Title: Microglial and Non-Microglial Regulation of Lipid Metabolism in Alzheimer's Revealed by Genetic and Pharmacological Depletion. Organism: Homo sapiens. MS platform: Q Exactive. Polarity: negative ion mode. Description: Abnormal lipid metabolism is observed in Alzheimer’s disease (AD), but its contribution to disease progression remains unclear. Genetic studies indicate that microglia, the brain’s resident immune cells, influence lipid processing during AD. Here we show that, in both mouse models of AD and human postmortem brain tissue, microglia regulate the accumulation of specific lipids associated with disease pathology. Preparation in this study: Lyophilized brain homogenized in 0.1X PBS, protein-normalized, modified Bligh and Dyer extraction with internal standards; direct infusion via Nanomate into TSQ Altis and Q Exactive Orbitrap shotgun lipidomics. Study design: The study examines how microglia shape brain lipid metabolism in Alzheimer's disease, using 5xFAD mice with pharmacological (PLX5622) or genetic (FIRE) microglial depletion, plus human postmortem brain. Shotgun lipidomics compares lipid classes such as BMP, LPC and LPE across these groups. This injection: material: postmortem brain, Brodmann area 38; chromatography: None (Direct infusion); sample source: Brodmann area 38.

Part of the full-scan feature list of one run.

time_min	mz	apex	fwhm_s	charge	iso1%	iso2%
2.08	573.324	6.8e4	16	-	-	-
2.08	744.511	6.8e4	7	-	-	-
2.08	674.478	6.6e4	9	-	-	-
2.08	692.936	6.2e4	6	-	-	-
2.08	580.860	6.0e4	8	-	-	-
2.08	955.556	5.9e4	14	-	-	-
2.08	745.551	5.4e4	6	-	-	-
2.08	792.523	5.2e4	4	-	-	-
2.08	871.562	5.0e4	5	-	-	-
2.08	835.568	4.3e4	6	-	-	-
2.09	728.554	8.1e4	7	-	-	-
2.09	776.936	8.0e4	5	-	-	-
2.09	583.452	8.0e4	15	-	-	-
2.09	794.943	7.3e4	7	-	-	-
2.09	587.301	7.1e4	4	-	-	-
2.09	593.449	7.1e4	7	-	-	-
2.09	637.475	7.1e4	5	-	-	-
2.09	676.943	6.8e4	7	-	-	-
2.09	723.511	6.6e4	7	-	-	-
2.09	976.921	6.4e4	6	-	-	-
2.09	868.943	6.3e4	5	-	-	-
2.09	826.671	6.2e4	5	-	-	-
2.09	880.505	6.0e4	16	-	-	-
2.09	558.309	5.7e4	4	-	-	-
2.09	793.494	5.7e4	7	-	-	-
2.09	892.479	4.7e4	3	-	-	-
2.09	737.587	4.6e4	4	-	-	-
2.09	736.434	4.5e4	7	-	-	-
2.09	903.598	4.1e4	7	-	-	-
2.10	847.637	7.8e4	20	-	-	-
2.10	820.542	7.4e4	5	-	-	-
2.10	930.626	7.3e4	4	-	-	-
2.10	563.500	7.1e4	6	-	-	-
2.10	968.935	6.9e4	8	-	-	-
2.10	770.499	6.5e4	6	-	-	-
2.10	785.510	6.2e4	4	-	-	-
2.10	906.652	6.1e4	4	-	-	-
2.10	802.510	6.1e4	19	-	-	-
2.10	582.373	5.9e4	10	-	-	-
2.10	887.471	5.8e4	3	-	-	-
2.10	812.571	5.5e4	5	-	-	-
2.10	715.468	5.5e4	5	-	-	-
2.10	561.374	5.5e4	7	-	-	-
2.10	846.542	5.4e4	6	-	-	-
2.10	861.634	4.8e4	4	-	-	-
2.10	808.562	4.0e4	4	-	-	-
2.11	935.660	6.2e4	6	-	-	-
2.11	769.552	5.9e4	4	-	-	-
2.11	574.309	5.3e4	7	-	-	-
2.11	773.486	5.0e4	9	-	-	-
2.11	943.795	4.9e4	5	-	-	-
2.11	753.010	4.5e4	5	-	-	-
2.13	988.835	4.9e4	9	-	-	-
2.14	642.940	5.0e4	12	-	-	-
2.14	596.385	4.5e4	4	-	-	-
2.14	901.536	4.4e4	3	-	-	-
2.14	601.492	4.3e4	5	-	-	-
2.14	658.439	4.2e4	3	-	-	-
2.15	788.573	8.1e4	3	-	-	-
2.15	885.587	7.8e4	3	-	-	-
2.15	922.647	6.0e4	4	-	-	-
2.15	768.540	4.0e4	4	-	-	-
2.15	863.649	3.7e4	4	-	-	-
2.15	717.521	3.6e4	3	-	-	-
2.17	892.526	6.1e4	30	-	-	-
2.19	845.603	6.3e4	7	-	-	-
2.19	955.556	5.1e4	5	-	-	-
2.20	692.937	8.1e4	5	-	-	-
2.20	869.604	4.3e4	4	-	-	-
2.21	629.541	8.1e4	15	-	-	-
2.21	586.859	6.4e4	16	-	-	-
2.21	994.935	5.8e4	6	-	-	-
2.21	723.450	5.7e4	8	-	-	-
2.21	557.329	5.4e4	3	-	-	-
2.21	682.440	4.8e4	14	-	-	-
2.21	594.957	4.5e4	4	-	-	-
2.21	593.231	3.9e4	4	-	-	-
2.22	995.550	8.2e4	13	-	-	-
2.22	811.561	8.2e4	3	-	-	-
2.22	826.671	8.1e4	12	-	-	-
2.22	894.616	7.8e4	13	-	-	-
2.22	614.751	7.7e4	3	2	80	-
2.22	820.557	7.2e4	5	-	-	-
2.22	560.955	6.6e4	8	-	-	-
2.22	592.262	6.5e4	7	-	-	-
2.22	626.522	6.3e4	7	-	-	-
2.22	828.569	6.3e4	12	-	-	-
2.22	597.469	6.2e4	4	-	-	-
2.22	619.883	6.1e4	3	-	-	-
2.22	583.467	6.1e4	4	-	-	-
2.22	729.009	6.0e4	17	-	-	-
2.22	835.567	5.3e4	5	-	-	-
2.22	673.388	4.9e4	3	-	-	-
2.22	560.471	4.8e4	4	-	-	-
2.22	563.518	4.7e4	5	-	-	-
2.22	676.943	6.3e4	8	-	-	-
2.22	906.514	6.1e4	7	-	-	-
2.22	867.512	5.6e4	9	-	-	-
2.22	637.475	5.4e4	3	-	-	-
2.22	685.585	5.4e4	4	-	-	-
2.22	906.652	3.7e4	6	-	-	-
2.23	831.530	6.3e4	8	-	-	-
2.24	609.944	7.6e4	4	-	-	-
2.25	603.317	5.3e4	8	-	-	-
2.26	566.518	5.5e4	9	-	-	-
2.27	856.563	4.6e4	8	-	-	-
2.28	586.346	5.8e4	8	-	-	-
2.29	601.492	4.6e4	6	-	-	-
2.29	725.526	4.1e4	6	-	-	-
2.29	942.919	6.6e4	10	-	-	-
2.29	759.495	5.4e4	16	-	-	-
2.30	701.486	5.4e4	12	-	-	-
2.30	721.515	5.3e4	4	-	-	-
2.30	935.660	5.1e4	7	-	-	-
2.31	836.936	7.8e4	15	-	-	-
2.31	824.570	7.6e4	3	-	-	-
2.31	843.511	7.3e4	5	-	-	-
2.31	580.860	6.5e4	6	-	-	-
2.31	793.496	6.5e4	6	-	-	-
2.31	694.950	6.3e4	25	-	-	-
2.31	680.569	6.1e4	5	-	-	-
2.31	766.564	6.0e4	6	-	-	-
2.31	602.514	4.8e4	5	-	-	-
2.31	584.456	4.1e4	4	-	-	-
2.31	723.451	3.9e4	3	-	-	-
2.32	565.342	5.7e4	8	-	-	-
2.32	737.586	4.7e4	3	-	-	-
2.34	943.796	4.3e4	5	-	-	-
2.34	977.540	4.1e4	5	-	-	-
2.34	768.950	3.4e4	4	-	-	-
2.35	615.253	7.7e4	6	-	-	-
2.35	979.556	6.9e4	13	-	-	-
2.35	684.580	7.7e4	3	-	-	-
2.35	741.009	7.3e4	13	-	-	-
2.35	824.654	6.3e4	4	-	-	-
2.35	623.461	5.8e4	10	-	-	-
2.35	637.475	5.7e4	16	-	-	-
2.35	550.515	5.2e4	16	-	-	-
2.35	724.426	5.2e4	16	-	-	-
2.36	724.522	7.9e4	9	-	-	-
2.36	794.526	6.5e4	4	-	-	-
2.36	753.010	5.7e4	4	-	-	-
2.36	581.509	4.6e4	9	-	-	-
2.37	723.490	8.1e4	5	-	-	-
2.37	753.557	7.2e4	8	-	-	-
2.37	604.358	6.3e4	6	-	-	-
2.37	798.558	5.9e4	12	-	-	-
2.37	695.540	5.3e4	4	-	-	-
2.37	770.563	5.2e4	5	-	-	-
2.37	808.563	5.1e4	15	-	-	-
2.39	839.590	5.0e4	3	-	-	-
2.40	597.469	4.8e4	8	-	-	-
2.40	843.531	4.6e4	3	-	-	-
2.41	723.451	5.5e4	5	-	-	-
2.41	710.945	5.3e4	24	-	-	-
2.41	579.434	3.5e4	5	-	-	-
2.42	785.509	5.5e4	6	-	-	-
2.42	901.536	5.5e4	5	-	-	-
2.42	879.493	5.3e4	21	-	-	-
2.42	601.492	4.9e4	4	-	-	-
2.42	626.522	4.9e4	4	-	-	-
2.42	724.443	4.2e4	5	-	-	-
2.42	736.433	4.1e4	6	-	-	-
2.42	813.577	3.9e4	4	-	-	-
2.42	607.467	8.1e4	16	-	-	-
2.42	660.547	4.4e4	5	-	-	-
2.42	583.468	4.1e4	3	-	-	-
2.43	823.575	5.1e4	2	-	-	-
2.44	700.981	6.6e4	5	-	-	-
2.44	821.849	6.6e4	18	-	-	-
2.44	593.231	4.6e4	4	-	-	-
2.46	793.494	3.9e4	5	-	-	-
2.47	620.860	6.1e4	12	-	-	-
2.47	683.495	3.7e4	5	-	-	-
2.48	596.385	6.4e4	14	-	-	-
2.48	742.934	5.5e4	12	-	-	-
2.49	773.989	6.4e4	8	-	-	-
2.49	843.510	5.6e4	9	-	-	-
2.49	889.555	5.6e4	7	-	-	-
2.49	611.499	5.2e4	3	-	-	-
2.49	754.532	5.1e4	11	-	-	-
2.49	771.388	7.6e4	4	-	-	-
2.49	869.602	5.1e4	3	-	-	-
2.51	787.847	8.1e4	10	-	-	-
2.51	812.573	7.9e4	6	-	-	-
2.51	834.488	6.4e4	5	-	-	-
2.51	610.952	6.3e4	7	-	-	-
2.51	601.492	5.2e4	3	-	-	-
2.51	642.940	5.2e4	17	-	-	-
2.52	885.587	7.7e4	6	-	-	-
2.52	860.630	7.5e4	32	-	-	-
2.52	955.556	7.3e4	3	-	-	-
2.52	887.471	7.3e4	8	-	-	-
2.52	820.541	7.1e4	11	-	-	-
2.52	651.401	7.1e4	5	-	-	-
2.52	774.494	6.5e4	5	-	-	-
2.52	840.525	6.2e4	6	-	-	-
2.52	592.562	6.2e4	6	-	-	-
2.52	794.943	6.1e4	20	-	-	-
2.52	770.499	6.1e4	9	-	-	-
2.52	856.562	6.0e4	6	-	-	-
2.52	574.309	6.0e4	7	-	-	-
2.52	906.651	5.9e4	11	-	-	-
2.52	773.487	5.5e4	14	-	-	-
2.52	870.550	5.0e4	10	-	-	-
2.52	609.482	4.9e4	5	-	-	-
2.52	976.921	4.8e4	8	-	-	-
2.52	846.541	4.7e4	6	-	-	-
2.52	988.835	4.6e4	8	-	-	-
2.52	916.492	4.5e4	6	-	-	-
2.52	602.514	4.4e4	15	-	-	-
2.52	626.522	4.3e4	4	-	-	-
2.53	576.949	7.2e4	42	-	-	-
2.53	994.934	5.6e4	5	-	-	-
2.54	762.514	7.7e4	9	-	-	-
2.54	583.467	6.4e4	4	-	-	-
2.54	817.528	4.6e4	4	-	-	-
2.54	813.577	4.5e4	4	-	-	-
2.54	893.530	4.4e4	5	-	-	-
2.54	871.618	4.2e4	5	-	-	-
2.54	843.530	3.8e4	4	-	-	-
2.56	551.185	4.6e4	10	-	-	-
2.56	592.261	4.9e4	3	-	-	-
2.57	692.937	6.5e4	7	-	-	-
2.58	872.833	5.3e4	16	-	-	-
2.58	580.860	4.2e4	2	-	-	-
2.60	588.502	7.4e4	28	-	-	-
2.60	885.586	7.4e4	3	-	-	-
2.60	935.660	6.8e4	6	-	-	-
2.60	630.535	5.0e4	8	-	-	-
2.60	879.493	3.8e4	4	-	-	-
2.61	915.583	7.8e4	4	-	-	-
2.61	820.541	7.7e4	3	-	-	-
2.61	684.535	7.3e4	27	-	-	-
2.61	867.511	6.4e4	7	-	-	-
2.61	604.358	6.1e4	4	-	-	-
2.62	729.557	5.5e4	5	-	-	-
2.62	658.439	5.0e4	4	-	-	-
2.62	615.253	4.7e4	5	-	-	-
2.62	683.495	3.5e4	4	-	-	-
2.63	731.499	6.0e4	7	-	-	-
2.63	754.568	5.2e4	5	-	-	-
2.63	792.930	7.7e4	10	-	-	-
2.63	773.487	6.3e4	4	-	-	-
2.64	854.489	8.1e4	30	-	-	-
2.64	682.440	7.3e4	12	-	-	-
2.64	550.515	6.5e4	25	-	-	-
2.64	570.335	6.5e4	18	-	-	-
2.64	723.450	6.5e4	10	-	-	-
2.64	729.008	6.0e4	6	-	-	-
2.64	574.310	6.0e4	4	-	-	-
2.64	869.603	5.8e4	5	-	-	-
2.64	817.495	5.5e4	12	-	-	-
2.64	581.509	4.9e4	8	-	-	-
2.64	909.633	4.3e4	4	-	-	-
2.65	694.950	7.1e4	7	-	-	-
2.65	754.532	6.0e4	8	-	-	-
2.65	812.573	6.0e4	6	-	-	-
2.65	597.469	5.8e4	4	-	-	-
2.65	723.490	5.3e4	15	-	-	-
2.65	718.460	5.0e4	8	-	-	-
2.66	968.935	7.3e4	6	-	-	-
2.66	674.479	6.7e4	17	-	-	-
2.66	759.495	6.1e4	6	-	-	-
2.66	863.650	6.0e4	11	-	-	-
2.66	592.943	5.8e4	17	-	-	-
2.66	817.529	5.7e4	10	-	-	-
2.68	785.510	7.3e4	16	-	-	-
2.68	868.943	7.0e4	7	-	-	-
2.68	808.563	4.8e4	13	-	-	-
2.68	623.461	4.8e4	7	-	-	-
2.68	879.493	4.7e4	14	-	-	-
2.69	771.530	6.9e4	8	-	-	-
2.69	676.943	6.9e4	5	-	-	-
2.69	596.351	6.3e4	8	-	-	-
2.69	843.510	6.2e4	5	-	-	-
2.69	721.515	6.1e4	19	-	-	-
2.69	871.562	6.0e4	35	-	-	-
2.69	888.661	5.9e4	5	-	-	-
2.70	773.547	6.9e4	4	-	-	-
2.70	858.463	5.7e4	8	-	-	-
2.70	752.543	5.6e4	12	-	-	-
2.70	793.495	5.6e4	6	-	-	-
2.70	826.671	5.4e4	13	-	-	-
2.70	984.817	4.7e4	4	-	-	-
2.70	831.530	4.7e4	16	-	-	-
2.70	754.569	4.4e4	10	-	-	-
2.70	732.476	8.2e4	4	-	-	-
2.70	828.569	6.0e4	18	-	-	-
2.70	724.426	6.0e4	5	-	-	-
2.70	626.946	4.7e4	5	-	-	-
2.70	798.557	4.2e4	4	-	-	-
2.70	667.509	3.8e4	3	-	-	-
2.70	821.546	3.3e4	3	-	-	-
2.71	551.185	5.0e4	4	-	-	-
2.71	724.443	4.3e4	4	-	-	-
2.71	827.512	3.7e4	6	-	-	-
2.73	563.499	6.7e4	30	-	-	-
2.75	610.952	4.8e4	16	-	-	-
2.75	872.833	4.2e4	5	-	-	-
2.76	582.373	7.1e4	19	-	-	-
2.76	794.943	5.0e4	4	-	-	-
2.76	560.471	4.5e4	10	-	-	-
2.77	889.557	6.8e4	5	-	-	-
2.77	560.956	6.2e4	4	-	-	-
2.77	573.325	6.1e4	12	-	-	-
2.77	629.541	6.1e4	12	-	-	-
2.77	583.468	5.6e4	7	-	-	-
2.77	661.540	4.9e4	6	-	-	-
2.77	957.780	4.1e4	5	-	-	-
2.78	642.940	7.0e4	12	-	-	-
2.78	725.527	5.6e4	3	-	-	-
2.78	563.518	5.2e4	6	-	-	-
2.78	574.309	5.0e4	9	-	-	-
2.78	780.578	4.5e4	3	-	-	-
2.79	810.938	7.0e4	28	-	-	-
2.79	773.547	6.5e4	4	-	-	-
2.79	988.835	6.1e4	14	-	-	-
2.79	770.499	6.0e4	21	-	-	-
2.79	838.585	5.8e4	4	-	-	-
2.79	561.374	5.7e4	5	-	-	-
2.79	630.535	5.0e4	3	-	-	-
2.79	620.860	5.0e4	8	-	-	-
2.79	622.481	4.9e4	8	-	-	-
2.79	557.315	4.7e4	6	-	-	-
2.79	812.574	4.5e4	3	-	-	-
2.79	651.401	4.4e4	2	-	-	-
2.79	943.796	4.3e4	10	-	-	-
2.79	871.618	4.1e4	6	-	-	-
2.81	817.528	6.1e4	7	-	-	-
2.81	592.261	5.7e4	5	-	-	-
2.82	820.541	6.7e4	9	-	-	-
2.82	863.602	6.3e4	7	-	-	-
2.84	769.552	7.1e4	6	-	-	-
2.84	776.501	7.0e4	4	-	-	-
2.84	759.494	5.7e4	8	-	-	-
2.84	935.660	5.5e4	11	-	-	-
2.84	602.514	4.4e4	5	-	-	-
2.85	810.938	6.4e4	14	-	-	-
2.85	856.563	6.3e4	4	-	-	-
2.85	838.585	5.6e4	6	-	-	-
2.85	551.185	5.1e4	5	-	-	-
2.85	556.299	5.0e4	6	-	-	-
2.86	768.540	6.0e4	20	-	-	-
2.86	840.525	5.4e4	19	-	-	-
2.86	823.576	4.3e4	6	-	-	-
2.87	700.980	6.5e4	8	-	-	-
2.87	908.529	6.3e4	28	-	-	-
2.87	827.512	4.6e4	4	-	-	-
2.88	922.648	4.4e4	11	-	-	-
2.89	934.934	4.9e4	14	-	-	-
2.90	768.950	6.8e4	4	-	-	-
2.90	619.379	5.7e4	6	-	-	-
2.90	831.530	4.8e4	5	-	-	-
2.90	808.562	4.7e4	9	-	-	-
2.90	781.512	4.7e4	3	-	-	-
2.90	592.561	4.4e4	4	-	-	-
2.90	793.495	6.5e4	20	-	-	-
2.90	835.568	5.2e4	15	-	-	-
2.90	863.650	4.9e4	9	-	-	-
2.90	630.372	4.7e4	6	-	-	-
2.90	821.546	4.0e4	5	-	-	-
2.91	919.665	5.5e4	7	-	-	-
2.91	610.952	4.2e4	4	-	-	-
2.92	651.401	6.7e4	8	-	-	-
2.92	867.512	4.5e4	17	-	-	-
2.92	843.509	3.5e4	4	-	-	-
2.93	586.346	4.0e4	8	-	-	-
2.93	561.374	3.4e4	5	-	-	-
2.94	729.557	6.0e4	13	-	-	-
2.94	574.309	4.8e4	5	-	-	-
2.94	582.875	4.3e4	6	-	-	-
2.94	871.618	4.0e4	6	-	-	-
2.95	916.492	6.6e4	9	-	-	-
2.95	742.933	6.5e4	7	-	-	-
2.95	678.467	5.6e4	3	-	-	-
2.95	601.491	5.5e4	5	-	-	-
2.95	566.518	5.3e4	7	-	-	-
2.95	658.439	4.5e4	10	-	-	-
2.95	773.546	4.1e4	8	-	-	-
2.95	581.509	3.7e4	5	-	-	-
2.95	792.523	3.3e4	5	-	-	-
2.97	570.336	4.7e4	4	-	-	-
2.97	772.981	4.5e4	5	-	-	-
2.97	736.434	4.3e4	4	-	-	-
2.98	721.515	5.7e4	8	-	-	-
2.98	759.495	5.7e4	7	-	-	-
2.98	609.944	5.2e4	12	-	-	-
2.98	660.547	3.8e4	4	-	-	-
2.99	827.556	7.7e4	9	-	-	-
2.99	692.936	4.8e4	7	-	-	-
2.99	851.519	3.3e4	5	-	-	-
3.00	892.525	7.0e4	4	-	-	-
3.00	769.552	5.0e4	5	-	-	-
3.00	957.780	4.8e4	6	-	-	-
3.00	557.329	4.6e4	7	-	-	-
3.00	790.495	3.9e4	3	-	-	-
3.01	820.557	6.0e4	15	-	-	-
3.01	729.008	5.5e4	12	-	-	-
3.01	592.944	4.9e4	6	-	-	-
